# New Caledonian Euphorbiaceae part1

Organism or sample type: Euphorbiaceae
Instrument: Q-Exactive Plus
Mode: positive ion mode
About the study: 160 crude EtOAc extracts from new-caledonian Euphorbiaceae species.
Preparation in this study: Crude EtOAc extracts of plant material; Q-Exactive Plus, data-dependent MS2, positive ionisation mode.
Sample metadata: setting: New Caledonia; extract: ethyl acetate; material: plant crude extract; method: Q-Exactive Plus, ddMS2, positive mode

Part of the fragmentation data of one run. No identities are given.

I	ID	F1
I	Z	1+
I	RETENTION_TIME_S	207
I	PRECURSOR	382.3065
m/e|Relative intensity
230.1858|100
72.0561|94
382.3063|81
212.1754|68
107.0857|66
93.0702|66
60.0563|60
81.0703|48
69.0704|32
246.1807|29
$$$$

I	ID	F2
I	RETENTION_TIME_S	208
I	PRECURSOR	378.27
m/e|Relative intensity
363.0662|100
348.0431|49
362.0594|45
346.2491|14
317.0609|10
364.0691|10
345.0565|9
151.1116|8
346.0634|7
347.0373|6
$$$$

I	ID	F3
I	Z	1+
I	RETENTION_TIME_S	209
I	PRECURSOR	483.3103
m/e|Relative intensity
123.0805|100
69.0704|85
189.1273|78
147.1167|77
95.0859|66
113.0963|66
97.0651|49
163.1116|47
107.0858|45
141.0909|40
$$$$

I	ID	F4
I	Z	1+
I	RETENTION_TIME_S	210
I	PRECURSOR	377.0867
m/e|Relative intensity
362.0629|100
377.0866|99
347.0395|52
361.0551|36
316.0579|12
344.0521|9
64.0764|7
363.0663|6
345.0589|6
348.0434|5
$$$$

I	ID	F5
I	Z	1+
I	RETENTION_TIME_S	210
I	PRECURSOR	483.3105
m/e|Relative intensity
123.0805|100
69.0704|95
147.1168|73
95.0859|71
113.0963|70
189.1273|59
97.0651|48
141.0909|46
145.1010|42
199.1482|42
$$$$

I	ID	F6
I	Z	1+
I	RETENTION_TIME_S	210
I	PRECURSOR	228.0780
m/e|Relative intensity
228.0777|100
214.0623|11
199.0749|3
201.0907|1
211.0750|1
213.0547|1
184.0516|1
109.1014|1
$$$$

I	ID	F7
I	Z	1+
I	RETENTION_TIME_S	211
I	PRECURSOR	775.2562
m/e|Relative intensity
147.0439|100
775.2556|59
137.0594|42
715.2375|26
373.0892|18
611.2062|15
391.1022|12
151.0753|7
347.1243|6
551.1870|6
$$$$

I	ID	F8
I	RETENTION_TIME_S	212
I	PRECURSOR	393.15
m/e|Relative intensity
276.0962|100
393.1512|18
149.0231|14
189.0516|10
261.0726|10
150.0263|10
362.0563|9
277.1007|7
363.0620|5
$$$$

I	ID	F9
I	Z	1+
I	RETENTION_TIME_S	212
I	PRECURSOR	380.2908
m/e|Relative intensity
348.2638|100
380.2901|71
140.1180|65
153.1271|44
228.1703|33
278.2217|27
212.1758|26
60.0562|25
109.1013|24
93.0702|24
$$$$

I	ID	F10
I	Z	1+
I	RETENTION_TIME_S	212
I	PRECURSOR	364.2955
m/e|Relative intensity
212.1752|100
364.2946|93
144.1128|62
60.0562|49
93.0700|46
107.0856|43
72.0560|25
81.0702|25
135.1166|22
69.0704|22
$$$$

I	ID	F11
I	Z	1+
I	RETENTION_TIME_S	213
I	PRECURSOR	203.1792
m/e|Relative intensity
203.1790|100
119.0854|85
147.1164|80
95.0857|74
133.1009|59
109.1012|46
161.1320|46
175.1477|33
81.0702|31
105.0700|29
$$$$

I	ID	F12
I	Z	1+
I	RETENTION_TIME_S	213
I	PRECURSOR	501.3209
m/e|Relative intensity
113.0961|100
95.0856|39
149.0957|20
69.0703|17
123.0800|17
167.1059|14
114.0990|13
121.1011|13
97.1014|12
163.1115|11
$$$$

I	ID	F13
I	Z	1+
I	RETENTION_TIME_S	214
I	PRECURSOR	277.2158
m/e|Relative intensity
93.0701|100
81.0702|74
107.0856|60
277.2154|59
67.0547|58
79.0546|56
135.1166|53
95.0857|50
121.1011|42
69.0704|39
$$$$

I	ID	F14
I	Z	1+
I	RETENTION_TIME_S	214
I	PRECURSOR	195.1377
m/e|Relative intensity
81.0703|100
135.1167|63
93.0702|62
67.0548|52
133.1011|45
95.0858|43
107.0857|36
91.0545|31
79.0547|28
149.1323|28
$$$$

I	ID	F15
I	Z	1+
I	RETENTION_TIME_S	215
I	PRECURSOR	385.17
m/e|Relative intensity
267.0674|100
229.0519|61
285.0782|51
245.0469|44
349.1458|29
257.0826|29
241.0513|18
255.0669|16
237.0569|15
249.0573|13
$$$$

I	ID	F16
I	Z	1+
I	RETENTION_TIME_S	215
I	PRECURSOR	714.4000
m/e|Relative intensity
267.0672|100
349.1454|47
285.0776|37
367.1558|30
245.0467|22
257.0831|10
229.0520|7
271.0628|6
266.0573|6
332.1431|4
$$$$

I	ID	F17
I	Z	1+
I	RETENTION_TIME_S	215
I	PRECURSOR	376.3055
m/e|Relative intensity
362.0627|100
347.0395|42
361.0547|40
344.0523|9
333.0610|9
316.0567|6
331.0448|4
298.0468|4
345.0586|4
319.0456|4
$$$$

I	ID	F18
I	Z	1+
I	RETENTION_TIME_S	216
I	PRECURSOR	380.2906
m/e|Relative intensity
140.1180|100
278.2223|42
98.0967|28
228.1702|28
380.2902|26
72.0561|11
93.0700|11
107.0857|11
81.0703|10
210.1595|8
$$$$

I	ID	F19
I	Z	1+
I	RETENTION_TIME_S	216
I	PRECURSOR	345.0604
m/e|Relative intensity
313.0337|100
330.0364|88
345.0600|72
314.0388|13
285.0388|12
315.0131|11
331.0399|7
329.0290|5
261.1118|4
229.0855|4
$$$$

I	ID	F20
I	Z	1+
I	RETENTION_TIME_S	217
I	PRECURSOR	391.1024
m/e|Relative intensity
376.0783|100
361.0550|90
391.1019|58
149.0231|56
375.0703|22
362.0576|9
63.9925|9
377.0822|8
333.0595|7
71.0860|7
$$$$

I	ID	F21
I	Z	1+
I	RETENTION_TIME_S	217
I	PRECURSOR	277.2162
m/e|Relative intensity
93.0702|100
277.2158|73
81.0703|70
107.0857|69
135.1166|61
79.0547|54
95.0858|53
67.0547|51
121.1012|47
133.1012|37
$$$$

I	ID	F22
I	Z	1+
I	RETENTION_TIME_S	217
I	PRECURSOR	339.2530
m/e|Relative intensity
147.1166|100
113.0962|89
199.1479|62
135.1167|59
159.1166|36
107.0857|35
187.1479|34
141.0908|32
145.1011|29
169.1221|26
$$$$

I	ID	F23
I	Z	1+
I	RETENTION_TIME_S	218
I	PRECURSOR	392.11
m/e|Relative intensity
361.0548|100
376.0776|48
362.0582|38
392.1050|19
377.0814|19
375.0703|14
149.0231|8
345.0598|7
343.0438|3
333.0594|3
$$$$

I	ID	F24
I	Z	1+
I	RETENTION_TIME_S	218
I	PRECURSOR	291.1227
m/e|Relative intensity
249.1118|100
231.1012|73
291.1254|29
187.0751|29
216.0781|26
159.0804|20
170.0723|17
189.0906|14
81.0704|13
171.0798|12
$$$$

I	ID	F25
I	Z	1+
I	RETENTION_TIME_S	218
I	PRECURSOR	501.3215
m/e|Relative intensity
113.0963|100
95.0859|41
149.0960|22
69.0705|17
123.0805|16
167.1068|15
163.1118|12
107.0859|10
97.1014|10
64.0836|10
$$$$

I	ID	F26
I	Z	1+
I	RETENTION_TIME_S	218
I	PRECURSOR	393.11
m/e|Relative intensity
362.0586|100
377.0816|45
363.0607|33
376.0747|17
378.0843|16
393.1078|15
361.0547|12
346.0638|7
344.0473|3
334.0630|3
$$$$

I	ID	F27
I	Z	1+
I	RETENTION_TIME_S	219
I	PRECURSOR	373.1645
m/e|Relative intensity
137.0596|100
151.0752|60
253.1221|53
189.0910|52
285.1117|35
253.0858|27
157.0647|27
221.0601|25
267.1016|24
221.0958|22
$$$$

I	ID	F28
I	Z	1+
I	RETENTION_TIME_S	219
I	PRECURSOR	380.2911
m/e|Relative intensity
228.1704|100
348.2640|88
380.2900|86
93.0701|55
107.0857|51
81.0703|33
72.0561|30
109.1012|28
151.1116|23
140.1180|22
$$$$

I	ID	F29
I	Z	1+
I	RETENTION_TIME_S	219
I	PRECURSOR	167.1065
m/e|Relative intensity
93.0702|100
111.0442|91
149.0959|87
167.1064|85
121.1012|83
97.0287|82
131.0854|78
121.0648|58
81.0702|56
79.0547|52
$$$$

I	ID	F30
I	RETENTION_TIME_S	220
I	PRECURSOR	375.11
m/e|Relative intensity
299.0905|100
298.0826|65
313.1059|41
297.0751|39
316.0931|36
325.0700|26
243.1007|25
270.0883|20
225.0902|20
253.0850|18
$$$$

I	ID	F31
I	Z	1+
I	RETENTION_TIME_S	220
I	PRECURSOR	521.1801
m/e|Relative intensity
121.0283|100
368.1243|24
383.1476|23
353.1006|17
291.1002|14
337.1057|11
308.1036|11
167.0697|10
263.1053|10
107.0491|10
$$$$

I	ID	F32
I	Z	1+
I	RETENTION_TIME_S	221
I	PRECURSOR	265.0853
m/e|Relative intensity
237.0904|100
91.0544|66
209.0956|24
219.0799|12
131.0489|9
238.0939|8
159.0436|7
115.0541|7
265.0854|5
247.0737|4
$$$$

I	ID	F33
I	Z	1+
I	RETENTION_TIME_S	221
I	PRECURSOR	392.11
m/e|Relative intensity
361.0550|100
376.0776|52
149.0231|38
362.0583|36
392.1053|24
375.0709|23
377.0813|21
358.0675|12
333.0604|11
359.0730|7
$$$$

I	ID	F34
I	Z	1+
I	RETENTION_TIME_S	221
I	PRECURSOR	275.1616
m/e|Relative intensity
275.1613|100
133.1011|11
119.0857|9
105.0700|7
147.1167|5
91.0543|4
131.0851|4
107.0856|4
81.0703|4
95.0857|4
$$$$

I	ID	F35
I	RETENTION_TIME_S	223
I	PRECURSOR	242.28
m/e|Relative intensity
142.1588|100
186.2214|60
208.8838|29
184.2061|27
236.8780|9
113.9642|7
81.0702|5
231.8998|5
57.0704|4
107.0852|4
$$$$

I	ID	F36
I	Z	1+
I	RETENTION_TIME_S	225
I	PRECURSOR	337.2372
m/e|Relative intensity
135.0805|100
121.1013|58
107.0857|56
81.0703|49
337.2365|45
95.0859|44
119.0856|41
109.1014|39
147.1164|38
135.1167|34
$$$$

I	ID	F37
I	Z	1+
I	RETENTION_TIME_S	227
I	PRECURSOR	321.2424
m/e|Relative intensity
95.0858|100
69.0704|82
81.0703|64
109.1013|61
107.0857|54
93.0702|53
121.1006|41
135.1167|40
60.0563|38
147.1167|38
$$$$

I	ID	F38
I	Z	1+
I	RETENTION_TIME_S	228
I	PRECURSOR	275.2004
m/e|Relative intensity
119.0856|100
275.2003|92
133.1011|75
105.0701|74
121.1012|73
123.0417|59
135.0804|57
95.0858|56
81.0704|54
63.9905|49
$$$$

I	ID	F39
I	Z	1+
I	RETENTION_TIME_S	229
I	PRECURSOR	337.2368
m/e|Relative intensity
135.0803|100
337.2369|35
107.0857|33
147.1165|32
121.1012|29
135.1166|29
95.0858|27
109.1013|22
153.0908|22
161.1322|21
$$$$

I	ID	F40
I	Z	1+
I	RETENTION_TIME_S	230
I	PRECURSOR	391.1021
m/e|Relative intensity
391.1022|100
376.0786|49
358.0681|36
330.0731|34
149.0232|30
375.0709|19
302.0777|16
361.0548|8
314.1102|6
359.0723|5
$$$$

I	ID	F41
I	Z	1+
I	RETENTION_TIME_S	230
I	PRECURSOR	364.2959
m/e|Relative intensity
60.0563|100
81.0704|45
228.1706|45
364.2952|39
69.0704|33
95.0858|13
210.1598|11
72.0561|11
346.2847|11
196.1808|10
$$$$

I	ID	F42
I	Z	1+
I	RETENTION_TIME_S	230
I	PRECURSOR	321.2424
m/e|Relative intensity
95.0859|100
121.1013|80
107.0857|80
81.0704|71
109.1014|68
69.0704|60
123.1169|59
135.1166|57
147.1169|56
303.2315|55
$$$$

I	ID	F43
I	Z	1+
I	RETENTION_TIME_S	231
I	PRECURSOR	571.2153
m/e|Relative intensity
454.1605|100
439.1362|77
571.2175|37
436.1502|35
424.1478|30
425.1564|28
453.1513|25
421.1223|19
361.0544|16
455.1625|10
$$$$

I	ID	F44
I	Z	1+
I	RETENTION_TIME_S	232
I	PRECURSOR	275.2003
m/e|Relative intensity
133.1011|100
105.0701|82
119.0856|73
147.1167|70
275.2003|62
91.0545|41
81.0703|41
145.1009|32
93.0702|29
67.0548|28
$$$$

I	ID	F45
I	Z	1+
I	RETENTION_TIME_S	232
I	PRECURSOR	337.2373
m/e|Relative intensity
135.0804|100
107.0857|35
337.2369|35
147.1168|34
121.1014|34
95.0859|27
109.1013|25
149.0959|24
135.1167|24
81.0703|21
$$$$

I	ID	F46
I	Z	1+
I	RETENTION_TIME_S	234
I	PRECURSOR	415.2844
m/e|Relative intensity
95.0859|100
119.0857|65
107.0857|54
133.1012|54
109.1013|47
147.1166|37
121.1010|36
159.1170|35
415.2871|35
187.1478|34
$$$$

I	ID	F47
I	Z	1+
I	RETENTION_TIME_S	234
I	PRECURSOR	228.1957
m/e|Relative intensity
95.0858|100
109.1013|71
81.0703|45
67.0548|44
83.0859|42
212.0651|35
97.1015|23
69.0704|22
175.1480|21
55.0548|18
$$$$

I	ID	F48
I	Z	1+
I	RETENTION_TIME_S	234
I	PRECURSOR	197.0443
m/e|Relative intensity
197.0442|100
182.0207|62
165.0544|35
154.0258|15
136.0153|11
164.0102|8
183.0247|3
137.0234|2
$$$$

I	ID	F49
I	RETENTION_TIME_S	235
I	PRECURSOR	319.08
m/e|Relative intensity
319.0808|100
304.0574|82
289.0339|54
286.0469|47
305.0612|8
287.0506|7
107.0855|6
95.0860|6
121.1012|6
133.1010|5
$$$$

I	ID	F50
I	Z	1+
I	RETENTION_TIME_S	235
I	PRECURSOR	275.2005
m/e|Relative intensity
275.2003|100
133.1011|100
105.0701|81
119.0855|79
147.1166|73
91.0546|47
81.0703|46
93.0702|38
107.0857|37
145.1010|34
$$$$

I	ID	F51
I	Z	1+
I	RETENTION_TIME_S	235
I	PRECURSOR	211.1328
m/e|Relative intensity
81.0339|100
83.0859|51
83.0495|43
95.0858|37
81.0703|36
95.0494|31
55.0549|30
67.0548|29
91.0546|27
119.0856|24
$$$$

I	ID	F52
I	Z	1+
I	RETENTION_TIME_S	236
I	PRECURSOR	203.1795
m/e|Relative intensity
203.1793|100
95.0858|62
147.1167|60
119.0857|55
109.1014|45
133.1011|39
107.0858|32
161.1324|31
105.0701|29
81.0703|27
$$$$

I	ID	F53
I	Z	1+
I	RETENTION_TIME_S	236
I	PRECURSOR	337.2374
m/e|Relative intensity
135.0803|100
95.0858|56
107.0858|49
147.1166|44
121.1009|42
337.2362|40
109.1014|36
294.0098|35
81.0703|34
93.0702|33
$$$$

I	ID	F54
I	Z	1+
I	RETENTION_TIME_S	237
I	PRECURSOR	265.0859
m/e|Relative intensity
237.0909|100
91.0546|75
209.0961|23
219.0804|12
238.0944|9
131.0492|9
159.0440|8
115.0544|7
64.0955|5
265.0858|5
$$$$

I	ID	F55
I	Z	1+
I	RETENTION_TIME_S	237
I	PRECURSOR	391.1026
m/e|Relative intensity
391.1024|100
376.0786|62
375.0710|55
330.0732|26
358.0683|25
361.0553|18
149.0233|13
345.0603|12
347.0757|8
377.0818|5
$$$$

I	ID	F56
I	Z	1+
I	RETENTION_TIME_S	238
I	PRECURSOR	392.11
m/e|Relative intensity
376.0772|100
375.0707|79
392.1053|55
330.0728|40
377.0814|34
358.0680|33
361.0546|23
359.0726|18
331.0771|16
347.0752|12
$$$$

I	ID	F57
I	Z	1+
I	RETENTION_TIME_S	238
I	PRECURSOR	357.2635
m/e|Relative intensity
95.0858|100
81.0703|95
67.0548|70
109.1014|50
121.1012|33
93.0702|28
135.1168|24
69.0704|23
107.0856|21
83.0859|20
$$$$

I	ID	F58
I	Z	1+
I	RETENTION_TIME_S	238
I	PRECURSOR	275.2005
m/e|Relative intensity
133.1013|100
275.2004|93
105.0702|93
119.0858|79
147.1169|78
91.0547|49
81.0704|47
107.0859|40
93.0704|39
95.0860|36
$$$$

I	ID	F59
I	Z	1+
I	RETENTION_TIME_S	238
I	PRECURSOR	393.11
m/e|Relative intensity
377.0810|100
376.0748|89
393.1079|51
331.0768|41
359.0717|36
378.0842|27
362.0587|22
360.0760|17
332.0801|13
348.0790|10
$$$$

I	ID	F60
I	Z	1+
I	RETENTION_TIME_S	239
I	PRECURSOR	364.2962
m/e|Relative intensity
364.2958|100
72.0562|83
81.0704|72
228.1707|71
69.0705|47
60.0563|38
107.0859|31
346.2854|31
212.1758|29
93.0703|27
$$$$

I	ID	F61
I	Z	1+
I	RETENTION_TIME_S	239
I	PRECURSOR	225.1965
m/e|Relative intensity
225.1965|100
100.1126|84
143.1182|20
83.0862|15
61.0405|10
101.1160|3
55.0549|3
$$$$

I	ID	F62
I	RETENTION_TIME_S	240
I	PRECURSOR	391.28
m/e|Relative intensity
376.0793|100
375.0718|88
330.0740|45
358.0689|41
361.0558|22
377.0833|12
359.0752|11
347.0764|10
312.0630|8
315.0508|6
$$$$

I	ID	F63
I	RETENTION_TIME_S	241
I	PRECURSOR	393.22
m/e|Relative intensity
377.0773|100
378.0842|95
332.0788|35
360.0746|33
363.0608|27
376.0741|21
331.0764|12
149.0229|11
349.0821|10
362.0580|10
$$$$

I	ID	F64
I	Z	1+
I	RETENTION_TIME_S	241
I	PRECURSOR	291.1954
m/e|Relative intensity
119.0857|100
81.0704|88
145.1013|63
147.0803|62
135.0804|59
131.0854|54
79.0548|49
93.0703|49
97.1016|45
95.0860|39
$$$$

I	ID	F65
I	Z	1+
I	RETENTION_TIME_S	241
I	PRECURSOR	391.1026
m/e|Relative intensity
391.1023|100
376.0786|66
375.0710|47
361.0554|34
330.0732|26
358.0683|22
347.0758|6
64.0405|6
377.0815|6
359.0738|6
$$$$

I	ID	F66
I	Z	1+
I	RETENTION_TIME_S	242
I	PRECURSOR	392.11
m/e|Relative intensity
376.0782|100
361.0554|75
392.1058|54
375.0711|40
377.0822|38
330.0729|32
362.0590|30
358.0682|20
331.0777|16
359.0730|13
$$$$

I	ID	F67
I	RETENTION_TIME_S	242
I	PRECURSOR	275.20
m/e|Relative intensity
133.1012|100
275.2009|97
147.1167|83
105.0702|80
119.0856|76
81.0704|56
64.0733|53
95.0859|49
91.0547|42
93.0702|39
$$$$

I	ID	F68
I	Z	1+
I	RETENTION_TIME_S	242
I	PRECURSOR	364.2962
m/e|Relative intensity
364.2959|100
72.0563|63
81.0704|61
212.1757|58
93.0703|49
69.0705|47
228.1707|46
107.0859|41
60.0564|36
171.1167|23
$$$$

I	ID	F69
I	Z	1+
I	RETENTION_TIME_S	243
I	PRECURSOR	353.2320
m/e|Relative intensity
121.1013|100
353.2302|97
81.0704|89
69.0705|88
99.0446|79
107.0859|76
147.1168|73
109.1015|72
119.0855|69
64.0905|61
$$$$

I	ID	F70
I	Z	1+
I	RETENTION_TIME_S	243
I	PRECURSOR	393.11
m/e|Relative intensity
377.0818|100
362.0588|92
393.1082|48
376.0750|36
378.0844|35
363.0607|31
331.0762|27
346.0636|19
359.0714|16
334.0641|11
$$$$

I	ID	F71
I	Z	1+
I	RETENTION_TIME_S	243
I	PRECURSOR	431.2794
m/e|Relative intensity
365.2474|100
171.1167|75
187.1480|51
185.1324|39
173.1325|36
95.0859|33
159.1166|29
119.0856|26
133.1011|25
367.2630|22
$$$$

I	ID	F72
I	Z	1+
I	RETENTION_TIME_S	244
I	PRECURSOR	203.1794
m/e|Relative intensity
203.1794|100
95.0859|75
147.1167|74
109.1014|58
119.0857|50
133.1011|48
161.1325|38
105.0701|34
107.0857|32
81.0703|32
$$$$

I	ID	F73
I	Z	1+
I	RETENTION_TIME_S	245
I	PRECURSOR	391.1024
m/e|Relative intensity
391.1023|100
376.0785|77
361.0552|50
375.0708|42
330.0730|25
358.0682|20
149.0232|17
345.0599|10
347.0758|8
333.0604|7
$$$$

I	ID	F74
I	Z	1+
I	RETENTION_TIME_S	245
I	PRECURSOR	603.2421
m/e|Relative intensity
333.1308|100
289.1044|90
275.0886|59
189.0519|56
276.0966|47
319.1150|39
486.1860|29
64.0958|21
215.0679|17
232.0702|14
$$$$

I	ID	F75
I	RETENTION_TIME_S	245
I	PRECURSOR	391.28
m/e|Relative intensity
376.0786|100
361.0553|64
375.0709|54
330.0729|33
358.0680|26
149.0232|24
345.0602|12
333.0599|12
377.0822|11
347.0754|11
$$$$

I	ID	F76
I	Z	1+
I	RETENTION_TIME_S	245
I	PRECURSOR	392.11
m/e|Relative intensity
376.0776|100
361.0551|67
392.1057|55
375.0708|54
149.0232|45
377.0817|36
330.0730|31
362.0591|27
358.0681|23
331.0775|16
$$$$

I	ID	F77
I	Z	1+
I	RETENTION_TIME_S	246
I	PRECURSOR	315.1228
m/e|Relative intensity
297.1119|100
282.0884|30
151.0753|17
269.1169|15
135.0439|14
298.1151|9
254.0936|5
161.0596|5
121.0649|3
$$$$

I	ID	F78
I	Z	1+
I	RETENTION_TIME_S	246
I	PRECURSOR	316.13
m/e|Relative intensity
297.1119|100
282.0884|34
298.1152|34
151.0753|20
135.0440|18
269.1170|16
283.0913|10
254.0935|7
161.0596|5
121.0649|5
$$$$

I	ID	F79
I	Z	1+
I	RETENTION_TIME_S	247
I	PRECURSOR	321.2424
m/e|Relative intensity
81.0703|100
95.0857|98
121.1014|68
109.1014|65
107.0857|64
69.0704|60
93.0703|52
133.1012|44
119.0856|38
321.2430|38
$$$$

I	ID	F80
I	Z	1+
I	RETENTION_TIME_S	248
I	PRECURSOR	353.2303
m/e|Relative intensity
353.2296|100
81.0704|11
95.0860|10
121.1014|10
107.0859|9
151.0756|9
109.1014|5
133.1012|5
119.0853|4
93.0705|4
$$$$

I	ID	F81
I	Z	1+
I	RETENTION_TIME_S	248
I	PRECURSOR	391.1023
m/e|Relative intensity
391.1019|100
376.0782|67
149.0232|50
375.0706|47
361.0552|42
330.0728|22
358.0678|20
345.0598|8
71.0861|7
333.0600|7
$$$$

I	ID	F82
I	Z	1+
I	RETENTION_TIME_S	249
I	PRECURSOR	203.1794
m/e|Relative intensity
203.1793|100
95.0858|56
147.1167|41
109.1014|37
107.0857|30
133.1012|23
121.1013|21
105.0701|20
81.0704|20
161.1324|19
$$$$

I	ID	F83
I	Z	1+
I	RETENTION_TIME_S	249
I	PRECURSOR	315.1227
m/e|Relative intensity
297.1118|100
282.0883|30
151.0753|17
269.1171|16
135.0438|14
298.1146|8
283.0593|5
254.0939|5
161.0595|4
283.0946|4
$$$$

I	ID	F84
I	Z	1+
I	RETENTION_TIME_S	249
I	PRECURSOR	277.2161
m/e|Relative intensity
93.0702|100
107.0857|71
81.0703|66
277.2157|56
67.0548|55
79.0547|53
135.1167|52
121.1012|51
95.0858|50
69.0704|30
$$$$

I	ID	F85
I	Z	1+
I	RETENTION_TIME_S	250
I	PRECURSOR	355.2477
m/e|Relative intensity
93.0702|100
81.0703|99
177.1270|93
95.0858|85
67.0548|71
121.1010|70
69.0704|68
107.0857|68
109.1012|61
119.0856|61
$$$$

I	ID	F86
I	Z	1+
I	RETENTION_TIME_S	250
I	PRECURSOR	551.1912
m/e|Relative intensity
431.1128|100
399.0845|48
416.0873|45
457.0861|42
429.0962|35
443.1190|32
459.0973|27
400.0928|25
428.0839|24
417.0936|21
$$$$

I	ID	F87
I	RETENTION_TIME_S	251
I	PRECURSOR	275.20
m/e|Relative intensity
133.1011|100
275.2002|81
119.0856|74
105.0701|70
147.1167|54
81.0703|47
91.0545|45
93.0702|38
107.0857|36
145.1010|33
$$$$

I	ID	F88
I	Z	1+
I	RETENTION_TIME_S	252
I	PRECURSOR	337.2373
m/e|Relative intensity
111.0807|100
277.2162|89
81.0704|82
165.1274|68
147.1167|65
83.0860|64
95.0860|63
93.0703|60
67.0549|52
69.0705|52
$$$$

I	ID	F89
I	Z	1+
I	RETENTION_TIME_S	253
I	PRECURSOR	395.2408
m/e|Relative intensity
98.0967|100
395.2400|70
311.1175|60
335.2181|33
64.0518|30
182.1538|18
312.1194|3
$$$$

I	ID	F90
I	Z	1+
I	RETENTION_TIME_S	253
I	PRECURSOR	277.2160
m/e|Relative intensity
93.0702|100
81.0703|67
107.0857|67
67.0548|56
79.0547|52
95.0858|50
121.1012|43
277.2158|42
135.1167|39
133.1011|36
$$$$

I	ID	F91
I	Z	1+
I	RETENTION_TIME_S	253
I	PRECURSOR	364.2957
m/e|Relative intensity
84.0811|100
364.2953|56
166.1337|51
234.1962|49
332.2690|47
262.2273|46
98.0967|46
180.1492|35
81.0703|29
69.0703|28
$$$$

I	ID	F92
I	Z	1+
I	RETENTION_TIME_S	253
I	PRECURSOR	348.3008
m/e|Relative intensity
60.0563|100
81.0703|49
194.1649|32
69.0704|23
93.0701|20
348.3006|16
135.1167|14
196.1806|12
95.0858|11
330.2899|11
$$$$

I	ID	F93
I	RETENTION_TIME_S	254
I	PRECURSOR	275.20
m/e|Relative intensity
133.1013|100
275.2006|91
105.0702|81
119.0857|76
147.1168|68
91.0547|49
81.0704|47
95.0859|36
93.0703|33
107.0858|33
$$$$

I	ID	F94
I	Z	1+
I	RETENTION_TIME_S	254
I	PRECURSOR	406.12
m/e|Relative intensity
375.0710|100
376.0744|40
390.0940|16
406.1215|11
212.1182|9
391.0975|8
359.0762|6
389.0869|4
347.0761|4
377.0770|4
$$$$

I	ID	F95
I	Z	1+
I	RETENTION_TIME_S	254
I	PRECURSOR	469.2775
m/e|Relative intensity
469.2779|100
409.2561|74
269.1361|22
295.1520|15
410.2599|12
283.1513|12
353.2290|9
391.2450|6
95.0859|3
81.0704|3
$$$$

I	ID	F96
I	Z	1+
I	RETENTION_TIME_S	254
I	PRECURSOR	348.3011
m/e|Relative intensity
60.0563|100
81.0703|44
194.1650|27
69.0704|26
93.0702|19
135.1168|13
107.0857|11
72.0561|11
95.0858|11
196.1808|11
$$$$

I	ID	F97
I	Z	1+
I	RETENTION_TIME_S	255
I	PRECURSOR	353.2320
m/e|Relative intensity
121.1013|100
95.0858|86
81.0703|79
107.0858|78
109.1012|72
147.1166|71
69.0704|67
119.0855|67
93.0702|65
99.0444|58
$$$$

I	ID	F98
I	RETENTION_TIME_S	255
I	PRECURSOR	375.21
m/e|Relative intensity
345.0600|100
375.2137|74
360.0833|20
181.0470|14
346.0640|11
217.1556|7
203.1040|5
317.0648|4
$$$$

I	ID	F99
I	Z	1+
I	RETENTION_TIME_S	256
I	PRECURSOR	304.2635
m/e|Relative intensity
286.2526|100
304.2632|42
287.2562|10
156.1746|7
91.0544|6
105.0701|5
120.0808|5
95.0858|4
83.0859|3
$$$$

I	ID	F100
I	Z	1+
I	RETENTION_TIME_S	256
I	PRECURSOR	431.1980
m/e|Relative intensity
220.0868|100
431.1974|78
313.1444|51
237.1132|22
195.0915|10
221.0903|7
314.1475|6
$$$$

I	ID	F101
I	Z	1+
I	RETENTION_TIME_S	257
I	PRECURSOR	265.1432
m/e|Relative intensity
191.0700|100
163.0751|71
247.1327|68
60.0563|65
177.0908|45
69.0704|41
137.0596|33
219.1377|31
128.1181|30
81.0703|27
$$$$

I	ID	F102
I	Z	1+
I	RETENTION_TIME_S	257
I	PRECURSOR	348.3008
m/e|Relative intensity
60.0563|100
81.0704|42
69.0705|23
348.3013|19
93.0703|19
194.1650|19
212.1754|15
95.0859|15
196.1810|14
107.0859|13
$$$$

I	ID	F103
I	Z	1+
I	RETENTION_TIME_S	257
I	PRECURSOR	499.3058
m/e|Relative intensity
95.0494|100
111.0806|95
499.3027|64
97.0652|59
67.0548|52
161.0959|44
145.1010|38
159.1168|38
123.0806|35
189.1272|34
$$$$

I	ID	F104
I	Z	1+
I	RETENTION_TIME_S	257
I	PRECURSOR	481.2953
m/e|Relative intensity
95.0495|100
67.0548|41
189.1273|25
147.1167|21
97.0652|20
123.0805|15
107.0857|13
111.0806|13
145.1011|13
171.1167|13
$$$$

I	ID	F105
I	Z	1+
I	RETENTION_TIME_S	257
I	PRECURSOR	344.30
m/e|Relative intensity
240.2321|100
241.2354|34
329.0654|7
183.1743|5
$$$$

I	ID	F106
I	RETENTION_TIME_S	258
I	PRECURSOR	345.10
m/e|Relative intensity
345.0966|100
241.2353|90
329.0653|31
240.2319|28
330.0725|16
284.0679|10
242.2388|8
121.0286|6
95.0856|3
184.1777|3
$$$$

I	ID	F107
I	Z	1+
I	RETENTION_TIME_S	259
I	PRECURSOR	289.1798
m/e|Relative intensity
289.1797|100
159.0804|29
57.0342|19
271.1692|14
119.0858|11
135.0805|11
81.0704|9
67.0549|8
147.0803|7
233.1534|7
$$$$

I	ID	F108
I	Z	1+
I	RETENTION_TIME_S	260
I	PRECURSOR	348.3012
m/e|Relative intensity
60.0563|100
81.0704|29
107.0859|20
93.0703|19
69.0705|16
196.1808|16
95.0859|10
212.1758|9
348.3009|9
72.0562|8
$$$$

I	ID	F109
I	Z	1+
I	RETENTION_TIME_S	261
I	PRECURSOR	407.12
m/e|Relative intensity
376.0746|100
377.0767|34
391.0969|26
390.0903|16
375.0705|11
407.1237|11
392.0996|8
348.0792|4
358.0641|4
330.0688|4
$$$$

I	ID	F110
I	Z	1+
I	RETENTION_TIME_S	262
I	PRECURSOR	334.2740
m/e|Relative intensity
334.2740|100
226.2164|49
91.0546|24
186.1851|23
60.0563|15
162.0912|10
81.0704|8
150.0914|7
316.2637|7
69.0704|6
$$$$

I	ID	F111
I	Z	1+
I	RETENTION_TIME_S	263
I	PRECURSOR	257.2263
m/e|Relative intensity
257.2260|100
201.1635|41
95.0858|37
159.1166|36
173.1323|34
109.1013|33
121.1012|31
145.1010|31
187.1478|30
107.0857|29
$$$$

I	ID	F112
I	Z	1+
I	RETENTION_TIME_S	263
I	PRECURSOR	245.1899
m/e|Relative intensity
245.1896|100
227.1791|73
185.1325|44
171.1166|43
81.0703|41
107.0857|39
95.0858|38
105.0700|33
145.1009|33
189.1274|32
$$$$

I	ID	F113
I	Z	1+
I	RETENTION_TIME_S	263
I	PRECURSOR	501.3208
m/e|Relative intensity
113.0962|100
95.0858|33
167.1065|20
149.0961|18
123.0803|16
69.0705|14
189.1270|10
107.0856|10
97.1015|10
163.1113|10
$$$$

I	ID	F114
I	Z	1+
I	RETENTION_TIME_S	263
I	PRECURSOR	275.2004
m/e|Relative intensity
119.0857|100
275.2003|92
133.1011|91
105.0701|85
147.1167|81
81.0704|45
91.0546|42
93.0703|39
95.0858|36
107.0858|33
$$$$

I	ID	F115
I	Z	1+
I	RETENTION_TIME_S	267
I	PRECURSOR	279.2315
m/e|Relative intensity
81.0702|100
95.0857|93
67.0547|67
109.1012|55
236.2003|42
107.0856|39
69.0704|38
93.0701|35
121.1011|31
135.1166|29
$$$$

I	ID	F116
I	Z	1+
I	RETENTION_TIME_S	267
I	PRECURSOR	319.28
m/e|Relative intensity
300.2680|100
301.2712|45
319.2818|42
170.1899|8
226.2160|5
134.0963|3
$$$$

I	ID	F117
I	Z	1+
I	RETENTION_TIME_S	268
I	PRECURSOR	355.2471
m/e|Relative intensity
81.0702|100
109.1012|95
67.0547|94
93.0703|72
95.0857|65
121.0283|54
64.0953|51
83.0860|49
107.0855|48
121.1012|43
$$$$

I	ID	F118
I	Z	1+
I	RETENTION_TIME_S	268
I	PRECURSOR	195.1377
m/e|Relative intensity
81.0703|100
135.1167|80
93.0702|48
95.0859|39
67.0548|25
107.0857|25
133.1010|23
177.1270|23
79.0546|20
159.1167|20
$$$$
